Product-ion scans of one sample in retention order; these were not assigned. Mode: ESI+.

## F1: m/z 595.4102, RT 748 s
226.9499|100.0 525.2823|100.0 430.9099|43.6 158.9633|36.8 458.9423|32.0 539.5966|29.9 243.1137|27.8 362.9285|27.3 306.3149|25.6 184.8893|22.6
415.2253|22.2 593.3569|20.9 252.8838|20.5 524.9387|20.5

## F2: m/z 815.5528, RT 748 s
226.9549|100.0 158.9652|44.7 430.9170|42.4 811.4800|37.6 256.9567|32.9 556.8250|30.0 370.8817|29.4 813.5111|29.4 362.9235|28.8 325.0722|27.7
702.8684|27.7 811.5594|27.7 223.0916|26.5 311.9405|25.9

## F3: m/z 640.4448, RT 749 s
226.9493|100.0 569.3137|82.0 158.9601|76.5 637.3768|54.7 569.3281|53.1 638.6035|49.2 111.0431|47.6 136.1128|42.9 172.1115|42.2 504.9603|40.6
608.3323|40.6 637.4120|38.3 570.3217|37.5 570.9434|37.5

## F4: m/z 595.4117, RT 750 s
525.2850|100.0 158.9669|86.4 526.2990|49.7 282.3181|46.3 226.9557|42.4 127.0411|32.8 550.5904|31.6 319.1828|28.2 373.1956|27.1 530.2949|27.1
247.2073|26.0 593.3516|26.0 252.8709|25.4 255.1892|25.4

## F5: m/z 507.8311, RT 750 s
505.2614|100.0 441.2950|86.6 438.2322|78.1 184.8914|75.6 283.1707|64.6 295.1588|64.6 464.2558|62.2 165.0128|56.1 425.8340|56.1 256.2584|54.9
435.2143|54.9 504.8106|54.9 255.2941|53.7 368.8645|53.7

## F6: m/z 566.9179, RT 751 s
362.9451|100.0 226.9631|87.9 430.9365|77.7 158.9714|46.5 294.9536|29.1 363.9462|10.7 432.9350|8.9 431.9359|8.5 364.9502|8.2 498.9309|7.8
265.9743|7.6 564.6442|7.4 495.8757|7.1 136.8494|7.0

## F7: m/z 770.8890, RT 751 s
226.9614|100.0 430.9357|50.3 158.9720|38.9 498.9244|34.7 566.9177|29.1 362.9425|23.2 634.9055|9.9 702.8915|9.8 568.9221|9.6 431.9361|9.5
499.9285|9.1 227.9580|9.0 294.9532|7.7 549.3783|6.5

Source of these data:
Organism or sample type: Cyanobacteria
Acquired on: maXis
Preparation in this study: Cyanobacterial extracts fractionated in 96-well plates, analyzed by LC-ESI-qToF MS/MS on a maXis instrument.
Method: LC-ESI-qToF MS/MS, maXis
Study: Cyanobacteria
Accession: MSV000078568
